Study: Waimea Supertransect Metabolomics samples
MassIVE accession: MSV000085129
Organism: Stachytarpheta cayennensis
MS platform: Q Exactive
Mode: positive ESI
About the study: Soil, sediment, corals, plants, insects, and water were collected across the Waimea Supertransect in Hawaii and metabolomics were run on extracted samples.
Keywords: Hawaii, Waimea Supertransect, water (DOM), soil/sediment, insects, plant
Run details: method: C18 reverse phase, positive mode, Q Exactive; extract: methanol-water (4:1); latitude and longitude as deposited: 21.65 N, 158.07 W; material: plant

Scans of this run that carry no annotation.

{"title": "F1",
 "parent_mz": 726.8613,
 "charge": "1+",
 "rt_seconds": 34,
 "peaks": [[90.977, 100.00], [158.964, 48.14], [204.957, 31.32], [226.951, 73.68], [242.925, 4.78], [272.944, 85.21], [318.938, 5.94], [340.932, 13.05], [362.925, 3.60], [408.920, 6.11]]}

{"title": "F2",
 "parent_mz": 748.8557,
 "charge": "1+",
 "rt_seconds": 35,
 "peaks": [[90.977, 81.01], [158.964, 57.91], [204.957, 18.33], [226.952, 100.00], [272.944, 59.91], [340.932, 12.40], [362.926, 7.01], [408.919, 18.91]]}

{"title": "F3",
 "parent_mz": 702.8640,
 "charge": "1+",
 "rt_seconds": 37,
 "peaks": [[90.977, 18.51], [158.964, 27.69], [190.051, 6.76], [226.952, 100.00], [242.926, 4.75], [277.090, 6.27], [362.927, 25.76], [363.034, 12.94], [430.914, 4.58], [453.006, 6.75]]}

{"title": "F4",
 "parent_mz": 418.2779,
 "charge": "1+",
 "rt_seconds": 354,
 "peaks": [[90.977, 3.16], [101.043, 4.75], [105.070, 3.10], [131.086, 5.64], [160.075, 3.63], [202.123, 11.26], [203.131, 4.56], [312.232, 14.48], [354.279, 100.00], [418.277, 31.84]]}

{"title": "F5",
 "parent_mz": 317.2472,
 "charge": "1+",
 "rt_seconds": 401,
 "peaks": [[81.070, 15.30], [93.071, 22.12], [105.070, 24.28], [107.086, 18.81], [119.086, 28.81], [133.101, 19.26], [135.081, 15.97], [177.128, 18.99], [289.253, 24.32], [317.247, 100.00]]}

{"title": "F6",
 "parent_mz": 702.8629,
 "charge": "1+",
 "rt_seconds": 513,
 "peaks": [[77.039, 2.08], [90.977, 38.84], [158.964, 51.71], [226.952, 100.00], [294.939, 4.95], [308.166, 2.57], [324.704, 2.08], [362.926, 17.07], [430.913, 4.26]]}

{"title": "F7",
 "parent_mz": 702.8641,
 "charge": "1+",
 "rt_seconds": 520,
 "peaks": [[90.977, 41.11], [158.964, 55.27], [226.952, 100.00], [294.940, 4.79], [308.131, 3.60], [308.161, 2.70], [362.926, 16.97], [430.912, 4.43]]}

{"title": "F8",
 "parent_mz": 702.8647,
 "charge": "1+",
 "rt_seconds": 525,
 "peaks": [[90.977, 39.11], [158.964, 49.95], [226.951, 100.00], [294.940, 2.50], [308.139, 2.19], [362.927, 18.64], [430.912, 4.04]]}

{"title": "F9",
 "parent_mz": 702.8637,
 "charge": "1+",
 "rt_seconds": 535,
 "peaks": [[90.977, 37.92], [158.964, 45.21], [226.951, 100.00], [294.940, 3.81], [308.148, 2.76], [362.927, 16.42], [430.916, 3.43]]}

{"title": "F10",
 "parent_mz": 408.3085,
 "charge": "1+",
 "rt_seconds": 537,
 "peaks": [[81.019, 82.13], [94.027, 41.11], [136.074, 12.11], [150.088, 16.61], [164.104, 16.75], [178.120, 17.75], [192.136, 14.42], [221.175, 23.29], [250.178, 100.00], [266.173, 24.66]]}

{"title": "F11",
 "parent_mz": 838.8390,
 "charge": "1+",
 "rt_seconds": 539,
 "peaks": [[90.977, 31.32], [91.952, 2.35], [158.964, 41.77], [226.952, 100.00], [294.940, 3.30], [309.898, 2.38], [362.925, 26.49], [430.914, 18.41], [498.903, 2.58], [618.936, 2.59]]}

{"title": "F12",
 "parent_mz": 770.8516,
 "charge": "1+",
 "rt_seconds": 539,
 "peaks": [[90.977, 37.06], [101.865, 2.08], [158.964, 51.61], [200.044, 2.82], [226.952, 100.00], [362.925, 20.67], [430.915, 11.61], [543.567, 2.56], [616.457, 2.67], [643.259, 2.59]]}

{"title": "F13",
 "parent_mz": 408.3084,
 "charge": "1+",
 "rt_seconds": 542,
 "peaks": [[81.019, 92.19], [94.027, 42.16], [136.074, 16.36], [164.105, 20.42], [178.120, 20.79], [192.136, 11.68], [206.151, 11.83], [221.175, 27.59], [250.178, 100.00], [266.173, 30.52]]}

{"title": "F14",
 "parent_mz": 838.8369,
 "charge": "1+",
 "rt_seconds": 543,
 "peaks": [[90.977, 32.59], [158.964, 48.00], [226.951, 100.00], [294.939, 4.44], [308.122, 2.96], [362.926, 22.81], [430.914, 17.48]]}

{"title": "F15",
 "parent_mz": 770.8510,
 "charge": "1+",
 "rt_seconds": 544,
 "peaks": [[90.977, 32.74], [158.964, 38.60], [226.952, 100.00], [294.939, 3.39], [362.926, 19.27], [430.913, 9.14]]}

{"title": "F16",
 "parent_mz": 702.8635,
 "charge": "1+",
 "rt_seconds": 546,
 "peaks": [[90.977, 34.69], [158.964, 49.54], [226.952, 100.00], [294.939, 4.82], [362.927, 15.39], [430.916, 5.34]]}

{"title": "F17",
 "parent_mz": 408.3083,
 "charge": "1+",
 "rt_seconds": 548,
 "peaks": [[81.019, 100.00], [94.027, 43.31], [150.089, 18.81], [164.105, 18.43], [178.121, 20.10], [192.136, 15.55], [206.152, 21.59], [221.176, 26.90], [250.178, 99.41], [266.173, 23.68]]}

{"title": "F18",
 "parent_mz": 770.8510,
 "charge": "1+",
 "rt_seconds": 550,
 "peaks": [[90.977, 37.16], [158.964, 46.61], [226.952, 100.00], [294.939, 3.33], [308.134, 2.57], [342.060, 2.13], [362.926, 17.13], [430.916, 9.94], [433.718, 2.26], [745.937, 2.03]]}

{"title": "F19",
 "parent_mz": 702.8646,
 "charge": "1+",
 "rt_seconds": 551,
 "peaks": [[90.977, 39.45], [158.964, 56.10], [226.952, 100.00], [294.940, 4.88], [308.140, 2.02], [362.926, 19.68], [430.914, 4.99]]}

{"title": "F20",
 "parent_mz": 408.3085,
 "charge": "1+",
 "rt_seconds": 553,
 "peaks": [[81.019, 100.00], [94.027, 34.96], [150.089, 17.64], [164.105, 23.38], [178.121, 28.17], [192.136, 14.38], [206.152, 19.84], [221.175, 35.33], [250.178, 93.31], [266.172, 19.31]]}

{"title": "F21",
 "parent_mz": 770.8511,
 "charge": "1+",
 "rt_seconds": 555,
 "peaks": [[90.977, 36.50], [158.964, 46.09], [226.952, 100.00], [294.939, 3.96], [362.927, 17.21], [430.914, 9.14], [600.239, 2.25]]}

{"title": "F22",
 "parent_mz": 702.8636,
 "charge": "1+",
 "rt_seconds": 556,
 "peaks": [[90.977, 34.84], [158.964, 49.85], [226.952, 100.00], [294.940, 3.46], [362.926, 19.23], [430.915, 5.33]]}

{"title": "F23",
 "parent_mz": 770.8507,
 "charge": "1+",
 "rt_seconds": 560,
 "peaks": [[90.977, 39.62], [158.964, 49.90], [226.952, 100.00], [294.939, 5.48], [308.125, 2.55], [362.926, 21.86], [430.914, 10.05]]}

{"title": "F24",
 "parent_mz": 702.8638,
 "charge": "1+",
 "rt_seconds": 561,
 "peaks": [[90.977, 40.04], [158.964, 47.07], [226.952, 100.00], [294.939, 4.88], [362.927, 16.64], [430.913, 4.56]]}

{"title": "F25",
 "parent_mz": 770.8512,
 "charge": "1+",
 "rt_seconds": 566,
 "peaks": [[90.977, 33.81], [158.964, 42.92], [226.952, 100.00], [294.941, 3.11], [362.927, 18.51], [430.915, 10.58], [576.497, 2.01]]}

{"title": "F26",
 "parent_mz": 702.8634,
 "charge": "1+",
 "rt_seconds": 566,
 "peaks": [[90.977, 37.21], [158.964, 49.44], [226.952, 100.00], [294.938, 3.92], [362.927, 16.53], [430.914, 4.98]]}

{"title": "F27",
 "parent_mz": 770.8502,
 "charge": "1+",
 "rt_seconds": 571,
 "peaks": [[90.977, 37.28], [158.964, 43.09], [226.952, 100.00], [294.940, 4.67], [362.926, 17.40], [430.913, 11.21]]}

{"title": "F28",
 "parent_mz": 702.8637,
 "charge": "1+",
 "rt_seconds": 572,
 "peaks": [[90.977, 37.01], [158.964, 49.54], [226.952, 100.00], [294.939, 4.13], [362.927, 19.14], [430.913, 4.22]]}

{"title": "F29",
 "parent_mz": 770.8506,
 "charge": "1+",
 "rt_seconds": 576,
 "peaks": [[90.977, 33.18], [158.964, 47.49], [226.952, 100.00], [362.926, 17.27], [430.915, 9.62]]}

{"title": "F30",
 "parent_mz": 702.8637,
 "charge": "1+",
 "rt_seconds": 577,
 "peaks": [[90.977, 37.43], [158.964, 49.17], [226.952, 100.00], [294.939, 3.79], [362.926, 16.64], [430.914, 4.93]]}

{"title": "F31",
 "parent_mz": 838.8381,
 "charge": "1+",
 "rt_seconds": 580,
 "peaks": [[90.977, 29.71], [158.964, 41.16], [226.952, 100.00], [294.939, 4.67], [362.927, 25.22], [430.914, 17.25]]}

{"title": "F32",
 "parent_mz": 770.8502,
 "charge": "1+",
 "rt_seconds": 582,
 "peaks": [[90.977, 38.96], [158.964, 47.92], [226.952, 100.00], [294.940, 3.05], [362.927, 19.62], [430.915, 8.56]]}

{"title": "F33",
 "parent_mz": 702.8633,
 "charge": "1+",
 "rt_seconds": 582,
 "peaks": [[90.977, 36.62], [158.964, 49.49], [226.952, 100.00], [294.938, 4.03], [362.927, 16.93], [430.914, 4.43]]}

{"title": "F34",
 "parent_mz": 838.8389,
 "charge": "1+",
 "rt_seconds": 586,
 "peaks": [[90.977, 24.87], [158.964, 40.45], [226.952, 100.00], [294.940, 4.56], [362.927, 23.35], [430.914, 17.75]]}

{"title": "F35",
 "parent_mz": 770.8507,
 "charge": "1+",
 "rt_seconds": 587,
 "peaks": [[90.977, 35.72], [158.964, 45.17], [226.952, 100.00], [294.940, 3.68], [362.926, 18.80], [430.914, 9.31]]}

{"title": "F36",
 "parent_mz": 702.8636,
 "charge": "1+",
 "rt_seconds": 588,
 "peaks": [[90.977, 38.75], [158.964, 52.05], [226.952, 100.00], [294.939, 4.79], [362.926, 18.07], [430.915, 5.01]]}

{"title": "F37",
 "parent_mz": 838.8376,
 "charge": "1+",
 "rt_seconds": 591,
 "peaks": [[90.977, 31.59], [158.964, 43.68], [226.952, 100.00], [294.938, 3.85], [362.927, 19.93], [430.914, 16.32]]}

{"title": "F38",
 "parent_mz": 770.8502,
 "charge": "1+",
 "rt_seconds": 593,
 "peaks": [[90.977, 37.57], [158.964, 45.19], [226.952, 100.00], [294.938, 3.03], [362.926, 17.91], [430.914, 9.89]]}

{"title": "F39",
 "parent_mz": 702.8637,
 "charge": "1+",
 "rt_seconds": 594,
 "peaks": [[90.977, 40.43], [158.964, 50.83], [226.952, 100.00], [294.939, 4.97], [362.926, 18.12], [430.914, 5.08]]}

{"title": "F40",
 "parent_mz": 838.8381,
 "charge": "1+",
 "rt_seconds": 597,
 "peaks": [[90.977, 30.74], [158.964, 48.75], [226.952, 100.00], [294.939, 5.33], [362.926, 22.12], [430.914, 19.60]]}

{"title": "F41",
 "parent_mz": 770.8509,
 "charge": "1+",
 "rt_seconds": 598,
 "peaks": [[90.977, 34.03], [158.964, 47.07], [226.952, 100.00], [294.939, 4.26], [362.926, 19.87], [430.915, 10.38]]}

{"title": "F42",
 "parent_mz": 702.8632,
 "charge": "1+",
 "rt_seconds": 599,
 "peaks": [[90.977, 37.38], [158.964, 47.73], [226.952, 100.00], [294.938, 4.37], [362.926, 18.95], [430.914, 4.43]]}

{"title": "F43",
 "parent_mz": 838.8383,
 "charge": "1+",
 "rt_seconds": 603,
 "peaks": [[90.977, 31.74], [158.964, 46.85], [226.952, 100.00], [294.939, 4.75], [362.927, 21.77], [430.914, 16.00]]}

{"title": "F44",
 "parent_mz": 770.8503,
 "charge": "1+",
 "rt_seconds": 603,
 "peaks": [[90.977, 37.13], [158.964, 49.10], [226.952, 100.00], [294.939, 4.43], [362.927, 19.96], [430.914, 8.54]]}

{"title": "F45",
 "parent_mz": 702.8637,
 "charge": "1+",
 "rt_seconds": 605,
 "peaks": [[90.977, 36.55], [158.964, 50.68], [226.952, 100.00], [294.938, 4.46], [362.927, 17.18], [430.913, 4.83]]}

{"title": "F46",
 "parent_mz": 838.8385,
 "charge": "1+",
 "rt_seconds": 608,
 "peaks": [[90.977, 31.98], [158.964, 45.73], [226.952, 100.00], [294.939, 4.34], [362.927, 24.60], [430.913, 18.18]]}

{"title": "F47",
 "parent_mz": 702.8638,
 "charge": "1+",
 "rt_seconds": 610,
 "peaks": [[90.977, 38.89], [158.964, 49.05], [226.952, 100.00], [294.939, 4.64], [362.926, 17.98], [430.914, 4.30]]}

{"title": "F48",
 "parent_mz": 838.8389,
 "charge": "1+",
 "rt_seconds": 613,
 "peaks": [[90.977, 30.96], [158.964, 43.65], [226.952, 100.00], [294.940, 4.76], [362.926, 23.56], [430.914, 15.97]]}

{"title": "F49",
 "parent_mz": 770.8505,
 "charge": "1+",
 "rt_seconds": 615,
 "peaks": [[90.977, 36.30], [158.964, 49.80], [226.952, 100.00], [294.941, 3.26], [362.926, 18.98], [430.914, 11.05]]}

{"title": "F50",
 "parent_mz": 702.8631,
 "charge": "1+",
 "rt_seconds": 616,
 "peaks": [[90.977, 39.77], [158.964, 51.95], [226.952, 100.00], [294.938, 4.61], [362.926, 18.79], [430.914, 4.99]]}

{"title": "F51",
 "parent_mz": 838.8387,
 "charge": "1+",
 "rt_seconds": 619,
 "peaks": [[90.977, 30.91], [158.964, 42.63], [226.952, 100.00], [294.940, 3.62], [362.926, 22.35], [430.914, 15.06]]}

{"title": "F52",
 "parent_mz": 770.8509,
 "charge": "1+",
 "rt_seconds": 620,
 "peaks": [[90.977, 36.82], [158.964, 48.63], [226.952, 100.00], [294.940, 3.48], [362.926, 17.55], [430.914, 9.44]]}

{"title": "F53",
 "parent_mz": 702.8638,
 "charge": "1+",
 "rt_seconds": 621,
 "peaks": [[90.977, 38.65], [158.964, 51.66], [226.952, 100.00], [294.939, 4.33], [362.927, 17.92], [430.915, 5.36]]}

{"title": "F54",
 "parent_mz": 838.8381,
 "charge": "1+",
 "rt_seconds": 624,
 "peaks": [[90.977, 30.96], [158.964, 44.38], [226.952, 100.00], [294.939, 4.54], [362.926, 23.71], [430.913, 17.29]]}

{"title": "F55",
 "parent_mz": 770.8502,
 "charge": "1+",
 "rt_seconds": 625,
 "peaks": [[90.977, 37.84], [158.964, 49.22], [226.952, 100.00], [294.939, 2.61], [362.926, 21.51], [430.914, 9.52]]}

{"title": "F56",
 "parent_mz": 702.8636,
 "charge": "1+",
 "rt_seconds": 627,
 "peaks": [[90.977, 37.57], [158.964, 52.00], [226.952, 100.00], [294.939, 4.12], [362.926, 17.92], [430.915, 4.57]]}

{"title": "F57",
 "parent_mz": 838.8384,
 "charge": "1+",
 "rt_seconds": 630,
 "peaks": [[90.977, 28.30], [158.964, 49.83], [226.952, 100.00], [294.939, 3.33], [362.926, 21.85], [430.914, 20.37]]}

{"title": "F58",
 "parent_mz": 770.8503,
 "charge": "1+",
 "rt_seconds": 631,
 "peaks": [[90.977, 37.96], [158.964, 51.61], [226.952, 100.00], [294.939, 3.35], [362.926, 18.47], [430.914, 9.13]]}

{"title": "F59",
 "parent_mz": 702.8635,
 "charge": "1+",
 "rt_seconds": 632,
 "peaks": [[90.977, 38.77], [158.964, 51.22], [226.952, 100.00], [294.939, 4.76], [362.926, 18.05], [430.915, 4.73]]}

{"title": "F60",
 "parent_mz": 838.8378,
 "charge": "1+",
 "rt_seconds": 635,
 "peaks": [[90.977, 29.37], [158.964, 45.73], [226.952, 100.00], [294.940, 4.02], [362.926, 21.52], [430.914, 18.02]]}

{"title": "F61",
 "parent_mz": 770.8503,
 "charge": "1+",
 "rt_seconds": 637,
 "peaks": [[90.977, 38.45], [158.964, 46.97], [226.952, 100.00], [294.939, 2.70], [362.926, 20.69], [430.914, 11.36]]}

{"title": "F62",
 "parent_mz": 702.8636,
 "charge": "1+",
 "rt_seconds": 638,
 "peaks": [[90.977, 39.14], [158.964, 48.39], [226.952, 100.00], [294.939, 4.40], [362.927, 16.28], [430.915, 5.73]]}

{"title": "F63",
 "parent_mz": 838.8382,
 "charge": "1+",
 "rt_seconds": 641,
 "peaks": [[90.977, 31.23], [158.964, 45.29], [226.952, 100.00], [294.938, 4.86], [362.927, 21.84], [430.914, 15.42], [498.905, 2.15]]}

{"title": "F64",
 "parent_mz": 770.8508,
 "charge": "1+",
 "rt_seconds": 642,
 "peaks": [[90.977, 35.94], [158.964, 43.95], [226.952, 100.00], [294.938, 3.45], [362.927, 20.15], [430.914, 9.09]]}

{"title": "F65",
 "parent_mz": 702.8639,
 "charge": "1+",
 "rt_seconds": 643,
 "peaks": [[90.977, 39.50], [158.964, 51.03], [226.952, 100.00], [294.939, 4.96], [362.927, 18.21], [430.915, 4.71]]}

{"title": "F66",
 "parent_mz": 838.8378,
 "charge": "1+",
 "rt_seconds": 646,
 "peaks": [[90.977, 29.49], [158.964, 43.38], [226.952, 100.00], [294.938, 4.28], [362.926, 22.69], [430.914, 16.72]]}

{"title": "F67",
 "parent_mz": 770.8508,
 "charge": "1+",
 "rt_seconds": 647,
 "peaks": [[90.977, 35.11], [158.964, 47.83], [226.952, 100.00], [294.940, 4.17], [362.927, 21.18], [430.913, 10.82]]}

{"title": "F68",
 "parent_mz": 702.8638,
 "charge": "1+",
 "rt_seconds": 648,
 "peaks": [[90.977, 39.60], [158.964, 52.69], [226.952, 100.00], [294.940, 3.68], [362.926, 18.98], [430.914, 5.23]]}

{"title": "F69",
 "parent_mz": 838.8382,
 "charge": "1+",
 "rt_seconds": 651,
 "peaks": [[90.977, 31.18], [158.964, 45.43], [226.951, 100.00], [294.939, 5.33], [362.926, 24.23], [430.914, 19.74]]}

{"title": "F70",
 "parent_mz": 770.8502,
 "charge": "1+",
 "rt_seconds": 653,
 "peaks": [[90.977, 40.80], [158.964, 47.85], [226.952, 100.00], [294.938, 4.59], [362.926, 16.97], [430.914, 9.83]]}

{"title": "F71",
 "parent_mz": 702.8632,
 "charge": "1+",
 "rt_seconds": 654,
 "peaks": [[90.977, 38.89], [158.964, 51.07], [226.952, 100.00], [294.938, 4.19], [362.926, 18.12], [430.913, 4.65]]}

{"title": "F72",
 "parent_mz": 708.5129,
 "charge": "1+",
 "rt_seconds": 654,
 "peaks": [[200.952, 6.72], [308.149, 4.15], [327.079, 12.52], [383.141, 27.44], [439.204, 51.07], [495.266, 100.00], [551.329, 57.47], [607.300, 3.67], [607.391, 49.68], [663.454, 33.64]]}

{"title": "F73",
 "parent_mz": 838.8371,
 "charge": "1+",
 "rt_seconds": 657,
 "peaks": [[90.977, 27.42], [158.964, 44.65], [226.952, 100.00], [294.939, 3.21], [362.927, 21.75], [430.914, 16.98], [498.901, 2.35]]}

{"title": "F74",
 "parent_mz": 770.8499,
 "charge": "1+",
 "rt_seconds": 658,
 "peaks": [[90.977, 34.67], [158.964, 48.24], [226.952, 100.00], [294.940, 3.29], [362.927, 19.92], [430.913, 7.36]]}

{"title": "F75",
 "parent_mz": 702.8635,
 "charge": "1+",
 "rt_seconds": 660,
 "peaks": [[90.977, 39.09], [158.964, 51.51], [226.952, 100.00], [294.938, 5.26], [362.927, 18.58], [430.912, 3.47]]}

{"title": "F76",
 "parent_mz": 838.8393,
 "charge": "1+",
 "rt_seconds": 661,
 "peaks": [[90.977, 33.62], [158.964, 48.68], [226.952, 100.00], [294.939, 4.33], [362.926, 25.12], [430.914, 19.06], [494.275, 2.07]]}

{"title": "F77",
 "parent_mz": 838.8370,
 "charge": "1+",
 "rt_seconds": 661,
 "peaks": [[90.977, 33.35], [158.964, 40.80], [226.952, 100.00], [294.940, 2.28], [362.926, 24.55], [430.915, 15.37]]}

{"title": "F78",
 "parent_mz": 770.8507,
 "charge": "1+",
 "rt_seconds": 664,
 "peaks": [[90.977, 35.64], [158.964, 47.36], [226.951, 100.00], [294.939, 4.42], [362.927, 20.15], [430.913, 9.30]]}

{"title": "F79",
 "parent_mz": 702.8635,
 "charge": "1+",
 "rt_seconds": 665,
 "peaks": [[90.977, 38.55], [158.964, 45.92], [226.952, 100.00], [294.938, 3.81], [362.926, 18.30], [430.915, 4.98]]}

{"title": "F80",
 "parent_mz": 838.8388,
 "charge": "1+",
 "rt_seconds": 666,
 "peaks": [[90.977, 25.37], [158.964, 42.70], [226.952, 100.00], [294.939, 4.46], [362.927, 22.34], [430.914, 16.98]]}

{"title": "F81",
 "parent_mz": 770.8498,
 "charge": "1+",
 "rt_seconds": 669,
 "peaks": [[90.977, 36.25], [158.964, 49.29], [226.952, 100.00], [294.938, 2.08], [362.926, 21.20], [430.914, 8.17]]}

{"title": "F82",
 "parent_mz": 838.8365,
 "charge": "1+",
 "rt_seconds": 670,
 "peaks": [[90.977, 32.67], [158.964, 46.24], [226.952, 100.00], [294.939, 4.63], [308.159, 2.28], [362.927, 23.27], [430.914, 15.65], [498.896, 2.12]]}

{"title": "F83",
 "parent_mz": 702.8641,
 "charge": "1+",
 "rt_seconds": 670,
 "peaks": [[90.977, 39.21], [158.964, 50.93], [226.952, 100.00], [294.938, 3.74], [362.927, 16.46], [430.915, 5.48]]}

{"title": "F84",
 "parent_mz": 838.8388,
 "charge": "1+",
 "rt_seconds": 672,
 "peaks": [[90.977, 29.00], [158.964, 41.02], [226.952, 100.00], [294.940, 4.44], [308.172, 2.11], [362.926, 23.32], [430.914, 20.28]]}

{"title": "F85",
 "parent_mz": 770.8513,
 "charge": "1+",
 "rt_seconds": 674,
 "peaks": [[90.977, 37.50], [158.964, 49.95], [226.952, 100.00], [294.940, 4.66], [362.926, 17.75], [430.915, 8.81]]}

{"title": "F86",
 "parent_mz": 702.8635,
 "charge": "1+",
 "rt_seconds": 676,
 "peaks": [[90.977, 38.16], [158.964, 50.20], [226.952, 100.00], [294.939, 5.00], [362.927, 18.49], [430.914, 4.54]]}

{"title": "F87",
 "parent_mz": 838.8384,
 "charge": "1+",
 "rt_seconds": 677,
 "peaks": [[90.977, 31.42], [158.964, 41.58], [226.952, 100.00], [294.940, 5.58], [362.926, 22.16], [430.914, 15.33], [498.900, 2.43]]}

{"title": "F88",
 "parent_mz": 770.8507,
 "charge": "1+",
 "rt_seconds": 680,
 "peaks": [[90.977, 32.30], [158.964, 46.80], [226.952, 100.00], [294.940, 2.52], [362.926, 17.79], [430.913, 9.29]]}

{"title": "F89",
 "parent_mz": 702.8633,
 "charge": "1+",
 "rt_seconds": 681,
 "peaks": [[90.977, 38.09], [158.964, 54.30], [226.952, 100.00], [294.939, 4.17], [362.926, 19.52], [430.912, 4.24]]}

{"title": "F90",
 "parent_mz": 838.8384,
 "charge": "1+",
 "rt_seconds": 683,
 "peaks": [[90.977, 29.42], [158.964, 45.53], [226.952, 100.00], [294.939, 4.60], [362.926, 23.72], [430.914, 17.20], [498.904, 2.33]]}

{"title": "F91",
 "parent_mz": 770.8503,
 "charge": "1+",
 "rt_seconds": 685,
 "peaks": [[90.977, 33.94], [158.964, 47.36], [226.952, 100.00], [294.937, 3.61], [362.926, 19.92], [430.914, 8.39]]}

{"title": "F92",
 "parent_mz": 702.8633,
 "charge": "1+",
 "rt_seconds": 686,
 "peaks": [[90.977, 40.19], [158.964, 54.93], [226.952, 100.00], [294.939, 4.07], [362.926, 17.49], [430.914, 4.68]]}

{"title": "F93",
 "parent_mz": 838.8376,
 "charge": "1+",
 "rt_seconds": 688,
 "peaks": [[90.977, 30.64], [158.964, 44.82], [226.952, 100.00], [294.940, 4.29], [362.927, 21.98], [430.914, 17.24], [498.903, 2.40]]}

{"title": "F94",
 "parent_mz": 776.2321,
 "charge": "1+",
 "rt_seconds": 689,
 "peaks": [[91.058, 36.67], [223.064, 27.34], [225.043, 20.37], [281.051, 16.28], [285.009, 53.03], [299.062, 70.65], [355.070, 100.00], [359.029, 53.27], [371.101, 20.26], [429.088, 25.27]]}

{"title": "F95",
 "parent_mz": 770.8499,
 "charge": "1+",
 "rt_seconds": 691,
 "peaks": [[90.977, 34.59], [158.964, 46.97], [226.952, 100.00], [294.939, 3.28], [362.927, 19.03], [430.914, 8.24]]}

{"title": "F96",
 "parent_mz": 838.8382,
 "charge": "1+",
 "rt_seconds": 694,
 "peaks": [[90.977, 30.35], [158.964, 43.55], [226.952, 100.00], [294.939, 4.85], [362.927, 21.80], [430.914, 14.97], [498.901, 2.39]]}

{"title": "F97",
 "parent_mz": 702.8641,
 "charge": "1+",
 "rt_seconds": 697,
 "peaks": [[90.977, 41.02], [158.964, 50.73], [226.952, 100.00], [294.939, 4.26], [362.926, 16.67], [430.914, 4.03]]}

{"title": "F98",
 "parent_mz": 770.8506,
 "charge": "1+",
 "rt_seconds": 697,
 "peaks": [[90.977, 35.84], [158.964, 46.63], [226.952, 100.00], [294.938, 4.13], [362.926, 20.08], [430.914, 9.12]]}

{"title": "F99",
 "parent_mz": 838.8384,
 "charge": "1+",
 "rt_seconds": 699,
 "peaks": [[90.977, 29.05], [158.964, 44.41], [226.952, 100.00], [294.938, 5.02], [362.927, 21.34], [430.914, 14.16]]}

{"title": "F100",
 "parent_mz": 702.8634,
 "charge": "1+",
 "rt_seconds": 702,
 "peaks": [[90.977, 38.43], [158.964, 49.61], [226.952, 100.00], [294.938, 4.28], [362.927, 16.58], [430.914, 4.39]]}

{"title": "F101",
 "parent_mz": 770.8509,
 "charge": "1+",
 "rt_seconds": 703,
 "peaks": [[90.977, 33.86], [158.964, 42.80], [226.952, 100.00], [294.940, 3.68], [362.927, 20.78], [430.915, 10.01]]}

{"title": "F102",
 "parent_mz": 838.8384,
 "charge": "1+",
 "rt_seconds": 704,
 "peaks": [[90.977, 27.98], [158.964, 43.07], [226.952, 100.00], [294.939, 3.73], [362.927, 23.17], [430.914, 14.81]]}

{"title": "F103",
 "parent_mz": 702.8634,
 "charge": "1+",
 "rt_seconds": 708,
 "peaks": [[90.977, 40.55], [158.964, 49.63], [226.952, 100.00], [294.939, 4.55], [362.927, 16.38], [430.914, 4.21]]}

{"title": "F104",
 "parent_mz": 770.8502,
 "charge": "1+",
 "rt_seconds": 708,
 "peaks": [[90.977, 34.81], [158.964, 45.95], [226.952, 100.00], [294.939, 4.82], [362.926, 17.80], [430.914, 9.55]]}

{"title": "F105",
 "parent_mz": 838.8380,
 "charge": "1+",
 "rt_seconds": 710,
 "peaks": [[90.977, 30.86], [158.964, 45.21], [226.952, 100.00], [294.938, 4.35], [362.927, 23.65], [430.914, 19.23]]}

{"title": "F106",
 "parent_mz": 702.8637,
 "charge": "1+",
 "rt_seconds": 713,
 "peaks": [[90.977, 39.60], [158.964, 50.83], [226.952, 100.00], [294.939, 5.11], [362.926, 17.10], [430.913, 4.04]]}

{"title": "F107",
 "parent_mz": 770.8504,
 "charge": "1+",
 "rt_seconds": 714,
 "peaks": [[90.977, 38.40], [158.964, 48.88], [226.952, 100.00], [294.938, 3.71], [362.927, 18.84], [430.915, 9.72]]}

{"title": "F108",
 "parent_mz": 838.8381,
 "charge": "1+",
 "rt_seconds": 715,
 "peaks": [[90.977, 29.98], [158.964, 46.80], [226.952, 100.00], [294.938, 4.40], [362.927, 23.12], [430.914, 16.24]]}

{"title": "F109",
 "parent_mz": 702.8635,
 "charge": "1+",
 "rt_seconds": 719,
 "peaks": [[90.977, 38.77], [158.964, 51.66], [226.952, 100.00], [294.939, 5.26], [362.927, 17.64], [430.915, 4.55]]}

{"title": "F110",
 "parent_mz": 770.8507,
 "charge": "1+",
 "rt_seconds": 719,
 "peaks": [[90.977, 36.55], [158.964, 48.90], [226.952, 100.00], [294.938, 4.29], [362.926, 19.24], [430.914, 9.26]]}

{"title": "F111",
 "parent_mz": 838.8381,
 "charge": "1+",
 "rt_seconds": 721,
 "peaks": [[90.977, 29.61], [158.964, 43.95], [226.952, 100.00], [294.940, 5.11], [362.927, 25.90], [430.914, 19.26], [498.900, 2.42]]}

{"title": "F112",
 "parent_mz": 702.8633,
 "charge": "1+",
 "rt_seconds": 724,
 "peaks": [[90.977, 39.43], [158.964, 49.17], [226.952, 100.00], [294.939, 4.46], [362.926, 19.49], [430.914, 5.12]]}

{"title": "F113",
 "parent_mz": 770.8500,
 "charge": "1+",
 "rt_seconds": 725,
 "peaks": [[90.977, 38.77], [158.964, 46.68], [226.952, 100.00], [294.939, 4.21], [362.927, 18.60], [430.914, 9.06]]}

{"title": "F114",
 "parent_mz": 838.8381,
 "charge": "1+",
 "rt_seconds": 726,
 "peaks": [[90.977, 31.62], [158.964, 44.07], [226.951, 100.00], [294.939, 4.45], [362.926, 23.07], [430.913, 20.79]]}

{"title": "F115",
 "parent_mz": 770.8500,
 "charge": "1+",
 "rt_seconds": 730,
 "peaks": [[90.977, 34.81], [158.964, 47.73], [226.952, 100.00], [294.939, 4.62], [362.927, 19.06], [430.914, 8.97]]}

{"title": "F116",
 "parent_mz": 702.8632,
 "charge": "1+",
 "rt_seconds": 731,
 "peaks": [[90.977, 35.62], [158.964, 49.10], [226.951, 100.00], [294.939, 3.99], [362.926, 16.99], [430.913, 5.22]]}

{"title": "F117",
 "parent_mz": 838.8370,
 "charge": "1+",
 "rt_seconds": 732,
 "peaks": [[90.977, 33.96], [158.964, 41.67], [226.952, 100.00], [294.939, 4.36], [362.926, 22.42], [430.914, 15.47]]}

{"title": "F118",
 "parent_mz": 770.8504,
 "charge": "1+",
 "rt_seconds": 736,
 "peaks": [[90.977, 34.94], [158.964, 44.65], [226.952, 100.00], [294.940, 3.19], [362.926, 16.77], [430.914, 7.97]]}
